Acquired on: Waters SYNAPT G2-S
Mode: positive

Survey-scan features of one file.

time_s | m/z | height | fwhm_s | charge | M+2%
797 | 787.580 | 3.1e2 | 17 | - | -
797 | 181.095 | 2.6e2 | 128 | - | -
800 | 330.100 | 1.9e3 | 20 | - | -
800 | 332.096 | 6.1e2 | 17 | - | -
800 | 290.075 | 5.6e2 | 53 | - | -
800 | 835.761 | 3.8e2 | 24 | - | -
808 | 156.890 | 2.0e3 | 12 | - | -
808 | 108.962 | 1.9e3 | 20 | - | -
808 | 122.964 | 1.8e3 | 15 | - | -
808 | 197.917 | 1.4e3 | 12 | - | -
808 | 133.063 | 1.2e3 | 20 | - | -
808 | 113.941 | 6.9e2 | 40 | - | -
817 | 849.603 | 3.9e2 | 28 | - | -
817 | 139.964 | 3.5e2 | 52 | - | -
825 | 219.898 | 8.1e2 | 36 | - | -
825 | 160.965 | 4.8e2 | 31 | - | -
828 | 201.888 | 1.3e3 | 47 | - | -
828 | 135.993 | 1.1e3 | 41 | - | -
828 | 247.893 | 9.9e2 | 44 | - | -
828 | 217.860 | 6.4e2 | 44 | - | -
828 | 226.394 | 5.0e2 | 36 | - | -
828 | 145.930 | 4.3e2 | 24 | - | -
828 | 151.945 | 4.3e2 | 20 | - | -
828 | 293.854 | 3.7e2 | 36 | - | -
828 | 297.872 | 3.0e2 | 31 | - | -
833 | 262.857 | 1.5e3 | 41 | - | -
833 | 111.969 | 1.3e3 | 44 | - | -
833 | 201.956 | 9.5e2 | 72 | - | -
833 | 234.863 | 9.3e2 | 36 | - | -
833 | 191.931 | 8.0e2 | 36 | - | -
833 | 114.964 | 7.1e2 | 64 | - | -
833 | 303.885 | 6.9e2 | 23 | - | -
833 | 258.886 | 6.6e2 | 31 | - | -
833 | 218.868 | 6.4e2 | 31 | - | -
833 | 149.957 | 5.1e2 | 23 | - | -
833 | 194.927 | 4.1e2 | 15 | - | -
833 | 196.410 | 3.9e2 | 28 | - | -
833 | 156.967 | 3.2e2 | 16 | - | -
833 | 183.959 | 2.8e2 | 36 | - | -
836 | 307.860 | 1.8e3 | 41 | 1 | -
836 | 411.756 | 1.1e3 | 39 | - | -
836 | 275.889 | 1.1e3 | 44 | - | -
836 | 124.956 | 1.1e3 | 72 | - | -
836 | 188.938 | 9.0e2 | 47 | - | -
836 | 131.963 | 7.4e2 | 52 | - | -
836 | 210.938 | 6.3e2 | 67 | - | -
836 | 392.816 | 5.7e2 | 47 | - | -
836 | 348.888 | 5.2e2 | 51 | - | -
836 | 255.877 | 3.9e2 | 36 | - | -
836 | 127.975 | 3.0e2 | 15 | - | -
836 | 124.977 | 2.9e2 | 59 | - | -
836 | 194.945 | 2.9e2 | 51 | - | -
836 | 115.941 | 2.9e2 | 28 | - | -
836 | 291.866 | 2.7e2 | 32 | - | -
836 | 157.963 | 2.6e2 | 44 | - | -
836 | 176.934 | 2.4e2 | 36 | - | -
840 | 172.863 | 7.1e2 | 28 | - | -
840 | 192.923 | 7.1e2 | 56 | - | -
840 | 396.793 | 5.0e2 | 31 | - | -
840 | 103.956 | 4.9e2 | 28 | - | -
840 | 240.393 | 4.4e2 | 20 | - | -
840 | 273.893 | 4.2e2 | 36 | - | -
840 | 234.943 | 4.0e2 | 43 | - | -
840 | 425.785 | 3.4e2 | 23 | - | -
840 | 110.962 | 2.6e2 | 36 | - | -
840 | 295.872 | 2.6e2 | 39 | - | -
840 | 228.885 | 2.6e2 | 23 | - | -
840 | 207.943 | 2.3e2 | 20 | - | -
840 | 271.911 | 2.3e2 | 20 | - | -
840 | 235.874 | 2.2e2 | 39 | - | -
840 | 232.866 | 1.8e2 | 47 | - | -
840 | 223.962 | 1.8e2 | 44 | - | -
844 | 192.931 | 8.9e2 | 55 | - | -
844 | 173.983 | 6.9e2 | 44 | - | -
844 | 385.837 | 5.9e2 | 39 | - | -
844 | 177.966 | 5.3e2 | 28 | - | -
844 | 453.785 | 4.1e2 | 51 | - | -
844 | 185.894 | 3.5e2 | 51 | - | -
844 | 278.344 | 3.2e2 | 32 | - | -
844 | 194.939 | 2.5e2 | 31 | - | -
844 | 259.857 | 2.5e2 | 44 | - | -
844 | 227.939 | 2.3e2 | 36 | - | -
844 | 248.960 | 2.1e2 | 35 | - | -
844 | 210.408 | 2.0e2 | 39 | - | -
844 | 379.786 | 1.8e2 | 31 | - | -
844 | 394.793 | 1.6e2 | 35 | - | -
848 | 243.902 | 5.2e2 | 28 | - | -
848 | 396.789 | 4.1e2 | 55 | - | -
848 | 328.815 | 3.0e2 | 36 | - | -
853 | 193.949 | 5.6e2 | 28 | - | -
853 | 285.882 | 4.9e2 | 67 | - | -
853 | 260.863 | 3.5e2 | 47 | - | -
853 | 361.819 | 2.9e2 | 51 | - | -
853 | 140.962 | 2.7e2 | 23 | - | -
853 | 113.952 | 2.5e2 | 21 | - | -
853 | 142.931 | 2.2e2 | 39 | - | -
853 | 234.921 | 2.1e2 | 47 | - | -
853 | 446.808 | 2.0e2 | 44 | - | -
853 | 401.808 | 1.7e2 | 20 | - | -
853 | 231.885 | 1.7e2 | 28 | - | -
856 | 303.887 | 3.5e2 | 36 | - | -
856 | 284.849 | 2.9e2 | 32 | - | -
856 | 471.791 | 2.6e2 | 39 | - | -
856 | 170.928 | 2.0e2 | 31 | - | -
856 | 399.798 | 2.0e2 | 35 | - | -
856 | 369.837 | 2.0e2 | 28 | - | -
861 | 251.904 | 9.4e2 | 60 | - | -
861 | 247.890 | 8.2e2 | 24 | - | -
861 | 229.877 | 2.3e2 | 35 | - | -
861 | 224.949 | 1.3e2 | 28 | - | -
867 | 308.856 | 2.6e2 | 43 | - | -
867 | 417.876 | 1.3e2 | 28 | - | -
872 | 213.889 | 2.4e2 | 28 | - | -
872 | 177.958 | 2.3e2 | 47 | - | -
876 | 325.864 | 3.3e2 | 40 | - | -
876 | 127.977 | 2.5e2 | 24 | - | -
876 | 404.777 | 1.6e2 | 31 | - | -
888 | 325.056 | 4.0e2 | 63 | - | -
